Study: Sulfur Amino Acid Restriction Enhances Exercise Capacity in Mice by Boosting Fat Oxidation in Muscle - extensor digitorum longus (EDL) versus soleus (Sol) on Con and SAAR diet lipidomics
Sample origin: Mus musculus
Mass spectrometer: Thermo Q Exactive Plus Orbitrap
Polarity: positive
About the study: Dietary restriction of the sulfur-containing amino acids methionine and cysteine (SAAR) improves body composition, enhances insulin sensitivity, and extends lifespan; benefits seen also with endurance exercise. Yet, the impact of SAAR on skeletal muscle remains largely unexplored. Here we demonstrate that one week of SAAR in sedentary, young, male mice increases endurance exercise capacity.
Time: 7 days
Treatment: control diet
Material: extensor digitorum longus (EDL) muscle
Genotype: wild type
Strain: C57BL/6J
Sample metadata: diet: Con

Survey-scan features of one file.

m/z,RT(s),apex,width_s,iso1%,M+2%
750.542,885,2.0e7,10,46,11
832.583,887,4.3e6,10,53,-
726.543,887,2.1e6,10,40,10
720.590,887,2.0e6,11,43,11
774.600,889,9.9e6,11,47,11
860.615,889,2.4e6,13,56,19
842.567,889,1.8e6,7,47,15
744.589,892,4.5e6,11,46,-
792.554,895,3.0e8,11,50,14
836.614,895,5.7e7,12,51,15
610.183,895,5.8e6,10,51,31
651.534,895,2.3e6,11,50,11
564.534,895,1.5e6,12,39,-
746.605,896,1.2e7,11,45,10
463.331,896,8.6e6,10,33,5
814.534,896,4.5e6,21,53,15
607.391,896,3.4e6,10,41,9
744.553,898,1.5e7,13,45,11
759.637,898,1.3e7,10,49,13
762.543,898,2.5e6,19,46,12
768.553,899,3.5e7,13,48,13
812.615,902,3.7e7,10,51,14
669.334,902,1.8e7,13,31,4
762.600,903,2.4e7,10,46,11
818.568,903,4.4e6,11,48,-
785.653,903,2.5e6,18,46,12
537.535,905,8.7e6,10,36,6
531.408,905,2.6e6,47,-,-
848.615,906,7.5e6,11,53,14
818.604,906,5.7e6,10,54,-
774.317,906,5.1e6,11,32,6
582.509,906,1.8e6,13,38,8
702.543,908,1.2e7,10,42,9
795.571,908,8.8e6,10,28,6
800.615,908,3.4e6,11,50,14
824.615,909,2.0e6,10,54,12
547.345,910,2.5e6,10,32,10
784.729,910,1.6e6,33,-,-
563.467,912,1.2e7,8,39,8
650.571,912,1.6e6,10,46,-
788.616,913,9.3e7,13,49,14
811.601,913,3.0e6,11,-,-
862.631,913,1.9e6,13,54,-
820.620,913,1.9e6,14,52,-
770.570,915,3.9e6,10,43,12
728.558,916,1.1e7,11,46,11
806.568,917,1.1e7,11,50,13
656.524,917,1.8e6,11,44,11
811.667,919,1.4e7,11,50,14
776.559,920,6.3e7,11,50,-
798.539,920,4.5e6,13,49,12
608.525,920,3.5e6,14,38,8
838.631,922,6.4e6,10,51,14
773.653,922,2.6e6,10,46,11
547.472,923,5.6e6,8,41,7
564.498,923,2.9e6,8,39,8
752.559,924,7.8e6,10,47,10
788.722,924,6.3e6,31,57,15
774.708,924,3.7e6,33,56,15
772.729,924,3.5e6,32,53,14
802.739,924,2.3e6,31,-,-
758.713,924,2.0e6,33,50,-
814.631,926,6.5e6,15,51,16
799.668,926,1.8e6,18,49,12
684.203,927,5.7e6,10,65,40
746.569,927,5.4e6,11,42,11
800.723,927,3.8e6,35,58,-
759.672,927,1.8e6,35,50,-
665.655,928,3.7e6,40,45,-
627.452,928,2.0e6,10,39,10
746.677,928,1.9e6,35,-,-
566.551,930,4.1e7,10,40,8
548.540,930,2.2e7,10,40,8
558.509,930,5.8e6,10,37,7
588.532,930,4.1e6,11,42,8
653.655,930,1.8e6,10,47,-
682.540,931,1.7e6,10,48,13
778.573,933,1.3e7,10,46,-
796.584,933,3.1e6,11,49,13
358.201,933,1.5e6,49,-,-
800.556,934,1.9e6,10,48,-
634.540,935,3.2e6,7,45,-
802.631,937,1.5e6,11,-,-
584.524,938,5.2e6,14,40,8
736.542,940,1.1e8,17,53,13
780.567,940,8.4e7,14,53,13
762.557,940,3.5e7,18,60,-
752.538,940,1.2e7,14,51,14
664.004,940,2.9e6,13,-,-
820.583,940,2.1e6,11,48,-
754.571,940,1.8e6,15,-,-
663.454,941,1.4e9,13,45,11
708.510,941,2.1e7,17,48,13
759.521,941,1.8e7,18,48,14
251.046,941,7.4e6,11,13,-
722.526,941,6.4e6,14,46,14
808.563,941,2.8e6,15,59,21
750.558,942,3.3e8,17,53,14
680.479,942,2.2e8,13,46,11
764.572,942,2.1e8,17,53,14
